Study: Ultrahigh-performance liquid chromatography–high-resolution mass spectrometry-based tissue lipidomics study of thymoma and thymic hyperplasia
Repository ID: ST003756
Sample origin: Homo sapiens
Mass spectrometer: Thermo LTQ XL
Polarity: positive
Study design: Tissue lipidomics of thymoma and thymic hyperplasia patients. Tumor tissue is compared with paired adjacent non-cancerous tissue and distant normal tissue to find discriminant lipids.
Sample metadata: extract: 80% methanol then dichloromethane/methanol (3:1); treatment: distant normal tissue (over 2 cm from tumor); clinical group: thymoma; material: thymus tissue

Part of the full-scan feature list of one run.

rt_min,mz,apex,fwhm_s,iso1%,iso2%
6.68,702.764,7.0e3,10,82,-
6.68,705.403,5.9e3,5,-,-
6.69,703.635,6.6e4,13,33,-
6.69,704.638,3.1e4,13,-,-
6.69,704.670,1.5e4,13,40,-
6.69,766.538,1.1e4,8,59,-
6.69,703.198,8.9e3,11,-,-
6.69,717.055,7.2e3,15,-,-
6.69,280.162,6.8e3,10,-,-
6.69,703.135,5.9e3,9,-,-
6.71,703.658,4.0e4,16,-,-
6.71,703.499,3.9e4,15,48,13
6.71,703.671,3.5e4,10,39,-
6.71,707.580,1.8e4,15,-,-
6.71,703.381,1.5e4,6,-,-
6.71,703.311,1.1e4,6,-,-
6.71,703.961,7.8e3,12,-,-
6.71,704.286,7.1e3,12,-,-
6.72,703.905,1.1e4,12,-,-
6.72,888.590,8.5e3,10,64,-
6.74,862.620,6.5e4,9,39,14
6.74,707.556,1.5e4,11,-,-
6.74,794.757,9.2e3,16,-,-
6.74,1106.830,8.5e3,8,119,-
6.75,704.554,6.4e4,4,-,-
6.75,783.601,4.6e4,4,-,-
6.75,732.529,3.6e4,8,-,-
6.75,185.376,1.5e4,9,-,-
6.75,250.956,1.1e4,8,-,-
6.75,185.512,8.3e3,7,-,-
6.75,185.492,7.1e3,5,-,-
6.77,536.501,4.7e4,9,33,-
6.77,732.505,1.7e4,5,62,-
6.77,748.524,1.1e4,17,75,-
6.77,1145.824,6.5e3,8,190,-
6.78,755.050,1.9e4,12,81,-
6.78,819.604,1.2e4,11,46,-
6.78,812.540,8.0e3,18,-,-
6.78,782.202,7.6e3,15,-,-
6.78,783.802,7.6e3,13,-,-
6.78,754.563,6.0e3,5,-,-
6.80,782.693,4.2e4,9,46,-
6.80,782.436,3.8e4,11,80,-
6.80,783.638,3.7e4,13,29,-
6.80,721.582,2.3e4,12,44,-
6.80,782.782,1.9e4,13,-,-
6.80,783.437,1.6e4,12,105,-
6.80,782.865,1.3e4,5,54,-
6.80,198.700,1.1e4,5,-,-
6.80,782.950,9.5e3,10,-,-
6.80,785.012,9.4e3,9,-,-
6.80,782.915,9.3e3,10,-,-
6.80,183.140,9.0e3,24,-,-
6.80,784.965,8.8e3,6,-,-
6.80,785.554,8.6e3,10,-,-
6.81,782.498,7.7e4,11,49,14
6.81,782.623,6.7e4,7,52,39
6.81,782.481,5.6e4,12,42,19
6.81,804.547,5.0e4,14,-,-
6.81,782.455,4.7e4,9,43,-
6.81,783.680,2.3e4,15,28,-
6.81,782.316,1.9e4,9,219,-
6.81,782.375,1.7e4,13,173,-
6.81,198.697,1.4e4,13,-,-
6.81,782.305,1.3e4,10,-,-
6.81,783.732,1.2e4,13,-,-
6.81,794.773,1.2e4,14,-,-
6.81,785.117,1.2e4,13,-,-
6.81,782.252,1.1e4,12,152,-
6.81,782.172,1.1e4,6,-,-
6.81,783.816,1.0e4,9,-,-
6.81,783.025,9.9e3,5,-,-
6.81,783.832,9.0e3,8,-,-
6.81,783.007,8.5e3,9,84,-
6.81,782.934,8.2e3,10,-,-
6.81,965.694,8.1e3,5,-,-
6.81,783.137,7.9e3,10,206,-
6.81,782.124,7.9e3,5,-,-
6.81,522.595,7.3e3,9,-,-
6.81,241.425,7.2e3,5,-,-
6.81,782.098,6.6e3,13,-,-
6.81,782.026,6.0e3,9,-,-
6.83,195.645,4.2e4,14,14,-
6.83,782.367,2.6e4,9,125,-
6.83,783.661,2.5e4,10,37,-
6.83,898.533,2.1e4,15,59,-
6.83,195.895,2.0e4,14,-,-
6.83,782.817,1.9e4,5,56,-
6.83,782.270,1.9e4,11,-,-
6.83,195.770,1.8e4,10,-,-
6.83,782.353,1.7e4,12,224,-
6.83,783.706,1.6e4,13,36,-
6.83,782.334,1.6e4,8,73,-
6.83,429.199,1.4e4,5,-,-
6.83,794.056,1.4e4,7,56,-
6.83,783.743,1.2e4,5,-,-
6.83,173.906,1.1e4,5,-,-
6.83,783.068,9.3e3,7,146,-
6.83,783.203,9.1e3,8,-,-
6.83,618.046,8.9e3,5,-,-
